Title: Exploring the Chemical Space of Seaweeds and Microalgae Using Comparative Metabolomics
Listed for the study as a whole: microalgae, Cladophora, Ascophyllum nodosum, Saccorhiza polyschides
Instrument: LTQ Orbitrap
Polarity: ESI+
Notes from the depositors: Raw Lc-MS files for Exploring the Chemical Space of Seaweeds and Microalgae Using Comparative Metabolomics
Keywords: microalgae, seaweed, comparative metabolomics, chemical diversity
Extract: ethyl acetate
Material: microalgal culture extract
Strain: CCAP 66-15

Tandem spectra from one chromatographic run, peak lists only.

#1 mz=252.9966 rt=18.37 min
203.9941	97
176.9890	555
175.9952	62
174.9920	607
98.9841	999

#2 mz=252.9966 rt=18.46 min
203.9966	116
176.9890	669
175.9952	58
174.9920	701
98.9841	999

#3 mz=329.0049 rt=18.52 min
252.9967	999
252.0032	104
250.9998	534
203.9964	44
176.9890	157
174.9920	329
98.9842	138

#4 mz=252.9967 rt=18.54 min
203.9982	224
203.9134	54
189.2232	42
176.9890	699
175.9955	58
174.9919	780
137.1483	43
98.9841	999

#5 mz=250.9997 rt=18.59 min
203.9967	135
174.9919	999
98.9841	709

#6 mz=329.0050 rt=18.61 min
252.9966	999
252.0029	94
250.9997	547
204.0005	62
176.9889	150
174.9919	356
98.9841	137

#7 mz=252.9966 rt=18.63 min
250.1623	46
244.2284	49
203.9989	298
203.9142	48
187.0267	43
176.9890	639
175.9947	73
174.9920	650
115.9392	43
113.9831	49
108.9955	42
101.1040	46
98.9841	999
84.8869	50

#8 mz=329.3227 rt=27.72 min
329.3226	999
293.9273	113
257.7859	54
256.8199	56
248.7542	53
240.9332	55
221.7450	56
204.0860	78
204.0013	380
203.9163	73
195.1248	70
190.8875	54
166.0945	62
152.0088	60

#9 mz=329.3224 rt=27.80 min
329.3223	999
311.7471	57
311.2963	57
301.8729	47
293.8799	52
256.9018	85
231.8895	67
231.1131	49
217.0257	52
204.0852	75
204.0008	350
201.1808	81
142.8248	57
93.9734	51

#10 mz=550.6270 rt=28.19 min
550.6276	999
472.9050	36
448.9662	63
417.8400	31
391.2843	183
335.3590	41
329.8511	31
299.3499	94
298.3466	530
293.9070	31
256.9213	34
256.8831	38
203.9991	158
201.1801	36

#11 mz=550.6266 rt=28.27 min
550.6269	999
472.9601	38
448.9744	51
389.3219	38
329.8572	37
299.3493	133
298.3461	685
294.0904	35
216.1225	32
204.0149	35
204.0008	166
203.9911	44
201.1825	57
201.1302	36

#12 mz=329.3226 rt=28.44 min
329.3225	999
299.2625	46
293.8640	66
293.8414	83
256.9273	62
256.9075	47
251.8887	60
250.1603	61
228.8779	63
204.0873	65
204.0026	266
201.1797	73
195.9441	44
191.9825	43

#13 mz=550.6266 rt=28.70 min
550.6276	999
448.9720	48
391.2843	130
329.8551	34
299.3497	97
298.3464	609
256.9544	25
256.9378	33
256.8570	26
250.1410	30
204.0862	32
204.0017	143
201.1832	35

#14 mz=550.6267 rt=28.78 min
550.6268	999
472.9289	28
448.9608	49
391.2846	111
329.8468	33
299.3494	110
298.3461	540
294.0677	25
293.8534	25
256.9291	27
256.9018	29
204.0014	129
203.9164	23
201.1810	29

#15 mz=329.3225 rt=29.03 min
329.3225	999
294.1242	59
294.0626	45
293.9737	38
293.9511	50
278.1150	40
256.9477	42
256.9314	41
243.0878	37
210.9539	42
204.0033	203
203.9953	82
201.1809	56
192.7865	48

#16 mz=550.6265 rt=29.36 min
550.6266	999
448.9661	47
391.2827	57
299.3493	116
298.3460	668
204.0067	104

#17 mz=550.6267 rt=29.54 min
550.6266	999
448.9747	34
391.2828	71
299.3495	117
298.3460	628
296.3300	28
256.9519	34
204.0037	95

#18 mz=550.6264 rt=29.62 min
550.6265	999
538.1267	23
448.9656	36
299.3495	135
298.3459	543
204.0061	75

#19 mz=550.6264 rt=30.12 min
550.6266	999
448.9541	28
299.3495	134
298.3460	568
293.8492	26
204.0071	70

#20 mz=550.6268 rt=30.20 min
550.6270	999
448.9435	29
299.3499	102
298.3462	563
204.0024	72

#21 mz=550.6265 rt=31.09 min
550.6263	999
299.3493	100
298.3459	505
296.3309	24
204.0095	45

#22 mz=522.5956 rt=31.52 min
522.5963	999
448.9664	72
389.3004	86
322.2257	59
299.3495	302
298.3460	800
293.9633	79
271.3178	244
270.3151	648
256.9227	73
204.0132	316
203.9284	60
201.1881	66
130.8999	77

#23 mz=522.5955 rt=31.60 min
522.5959	999
448.9541	85
389.3065	56
335.4075	56
333.1554	54
329.8423	75
299.3490	299
298.3460	873
271.3181	199
270.3150	632
204.0997	55
204.0156	301
201.1844	68
130.8999	81

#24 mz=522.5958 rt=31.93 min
522.5959	999
448.9520	74
392.8860	44
389.2960	49
299.3503	251
298.3463	875
293.9034	43
277.8257	43
271.3178	154
270.3152	655
256.9866	44
204.0136	248
142.1649	47
130.8999	59

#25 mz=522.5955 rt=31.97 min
522.5955	999
452.2463	42
449.0880	49
448.9463	66
389.3183	46
299.3493	283
298.3460	819
271.3188	171
270.3150	674
256.9435	45
204.0115	181
203.9269	56
201.1864	45
130.9000	66

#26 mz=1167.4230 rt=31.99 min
1150.4128	237
1149.4080	591
1148.4132	204
1147.4097	359
1094.8757	90
890.1249	307
889.1229	999
888.1254	243
887.5638	127
887.1250	534
872.1147	124
871.1127	419
870.1201	87
869.1163	164

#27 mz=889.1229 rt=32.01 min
872.1155	271
871.1120	999
870.1177	258
839.0856	117
804.7560	45
646.4679	46
448.9383	66
418.9571	43
391.2842	62
294.0676	41

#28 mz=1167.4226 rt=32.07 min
1150.4111	270
1149.4083	697
1148.4137	199
1147.4122	391
974.6053	120
890.1260	329
889.1232	999
888.1271	287
887.5623	146
887.1249	587
872.1167	142
871.1122	440
870.1143	119
869.1151	184

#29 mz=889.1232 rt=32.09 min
872.1158	316
871.1135	999
870.1178	235
839.0842	104
646.4690	52
448.9381	47
293.9398	40

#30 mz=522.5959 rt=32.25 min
522.5956	999
502.9634	40
448.9081	55
389.3070	50
356.7770	40
329.8064	42
299.3492	296
298.3459	870
271.3187	154
270.3150	732
256.8806	43
256.8516	52
204.0150	223
130.8997	99

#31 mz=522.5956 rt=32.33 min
522.5958	999
513.0792	31
448.9349	36
317.0171	29
299.3496	293
298.3461	734
293.8984	40
271.3187	190
270.3150	584
256.8751	30
204.0990	34
204.0143	182
201.1886	39
130.8999	73

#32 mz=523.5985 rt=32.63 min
523.5989	999
448.9241	44
389.2977	30
329.8235	30
299.3491	246
298.3460	694
271.3182	145
270.3149	513
256.8896	30
204.0197	122
204.0096	59
203.9343	33
131.1499	32
130.8996	63

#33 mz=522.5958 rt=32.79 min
522.5960	999
472.9851	33
448.9406	73
389.3120	43
329.8307	38
299.3495	282
298.3462	807
294.0681	44
293.9974	44
271.3185	219
270.3151	628
256.9047	34
204.0169	158
130.9000	84

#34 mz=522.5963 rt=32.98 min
522.5966	999
448.9504	68
299.3500	302
298.3465	886
296.3302	40
271.3188	190
270.3154	696
204.0144	162
130.9001	137

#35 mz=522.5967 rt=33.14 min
522.5967	999
448.9608	72
389.3053	45
329.8488	47
299.3503	283
298.3466	836
294.0637	43
271.3187	159
270.3154	716
256.8243	34
204.0152	160
201.1910	36
130.9001	95

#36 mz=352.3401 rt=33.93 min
352.3398	112
330.3270	126
329.3239	999
204.0123	63

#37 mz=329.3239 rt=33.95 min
329.3237	999
294.0681	62
293.9376	52
293.9122	75
285.0392	60
275.9361	53
256.9632	55
256.9256	58
204.0132	323
203.9281	68
201.2423	50
201.1899	111
193.9629	51
150.1826	59

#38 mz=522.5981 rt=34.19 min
522.5981	999
448.9381	111
389.3364	67
299.3502	323
298.3472	871
296.3325	55
293.9243	50
275.9980	50
271.3188	180
270.3160	793
256.8925	49
214.2504	45
204.0167	266
201.1936	88

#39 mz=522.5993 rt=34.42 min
522.5981	999
448.9315	20
299.3510	60
298.3474	491
271.3198	34
270.3162	381
204.0165	48
130.9005	61

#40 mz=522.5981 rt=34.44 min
522.5978	999
516.9095	52
448.9301	89
389.3064	71
299.3507	307
298.3474	921
294.0699	57
293.7361	52
271.3198	160
270.3162	679
256.8438	63
204.0160	294
201.1931	59
130.9001	57

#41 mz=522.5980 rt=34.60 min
522.5985	999
472.9632	49
448.9495	56
446.1007	46
389.3536	47
374.2097	43
299.3507	234
298.3476	798
271.3194	133
270.3165	574
204.0134	238
203.9286	43
201.1946	55
130.9005	70

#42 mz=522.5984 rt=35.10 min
522.5987	990
484.1595	55
448.9636	104
404.2293	54
389.3119	107
384.2262	76
299.3508	225
298.3477	999
271.3201	179
270.3164	814
225.8918	59
204.0203	346
201.1960	82
200.2096	52

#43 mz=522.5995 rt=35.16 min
522.5985	999
299.3506	59
298.3476	541
271.3197	32
270.3164	379
204.0147	58
130.9005	66

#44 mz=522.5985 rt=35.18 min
522.5987	999
472.9913	59
448.9728	73
448.9496	55
389.2903	68
329.8530	62
299.3509	299
298.3476	818
294.0711	68
293.9428	67
271.3201	145
270.3164	590
204.0163	256
130.9011	80

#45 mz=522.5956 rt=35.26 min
522.5955	999
473.0210	46
448.9600	82
389.2690	61
329.8474	64
299.3496	212
298.3459	758
293.9896	47
271.3181	135
270.3148	592
256.8344	53
256.8222	49
204.0189	222
130.8996	60

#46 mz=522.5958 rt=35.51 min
522.5959	999
507.8544	34
448.9692	42
389.3211	38
299.3496	241
298.3460	736
294.0185	32
293.9217	31
271.3183	198
270.3150	626
256.9319	34
204.0139	152
201.1962	33
130.8998	108

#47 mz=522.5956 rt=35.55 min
522.5957	999
448.9779	46
329.8618	37
302.7212	37
299.3497	252
298.3460	853
294.0656	37
293.9746	43
293.9527	40
271.3183	167
270.3148	685
204.0340	37
204.0194	154
130.8998	107

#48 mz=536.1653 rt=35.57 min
519.1375	999
503.1064	681
299.0610	713
298.3460	106
284.3308	81
204.0137	84

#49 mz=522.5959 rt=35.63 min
522.5959	999
448.9729	51
299.3496	280
298.3460	825
271.3182	192
270.3151	705
268.2998	49
204.0207	130
203.9361	36
201.1952	33
130.9000	126

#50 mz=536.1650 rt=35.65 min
519.1375	999
503.1065	694
299.0611	741
298.3466	94
284.3310	90
204.0171	93

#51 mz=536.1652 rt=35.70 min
519.1378	999
503.1070	723
299.0613	658
298.3462	111
284.3306	71
204.0202	96

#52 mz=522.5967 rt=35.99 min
522.5970	999
448.9544	44
335.4052	32
329.8441	33
320.3840	32
299.3504	280
298.3468	746
271.3192	192
270.3156	648
256.8643	31
204.0216	148
203.9379	34
201.2017	45
130.9001	82

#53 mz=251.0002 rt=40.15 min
204.0236	176
174.9923	999
98.9843	707

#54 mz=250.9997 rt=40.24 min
204.0260	180
203.9413	41
201.2168	42
174.9920	999
98.9841	824

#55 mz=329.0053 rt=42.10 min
252.9966	999
252.0028	86
250.9996	542
204.0271	66
195.1223	49
176.9889	135
174.9919	326
98.9841	112

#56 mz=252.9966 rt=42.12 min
205.7789	43
204.1104	58
204.0266	288
203.9427	61
201.2192	58
176.9889	612
174.9919	630
116.9939	44
98.9841	999
83.0122	42
82.0400	50
73.9326	46
68.0604	42
64.9296	43

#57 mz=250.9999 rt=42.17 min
204.0265	149
174.9921	999
98.9842	772

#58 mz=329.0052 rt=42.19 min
252.9968	999
252.0034	117
250.9999	577
204.0283	66
195.1227	43
176.9891	156
174.9921	326
98.9842	143

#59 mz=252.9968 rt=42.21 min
227.8044	51
204.1152	85
204.0307	299
201.2197	69
201.1213	54
200.1909	48
176.9891	633
174.9920	718
168.8706	53
146.0141	47
103.9443	51
98.9842	999
95.1244	48
83.0603	64

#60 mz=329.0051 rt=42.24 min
252.9966	999
252.0027	113
250.9998	531
204.0293	71
195.1225	42
176.9889	150
174.9919	317
98.9841	110
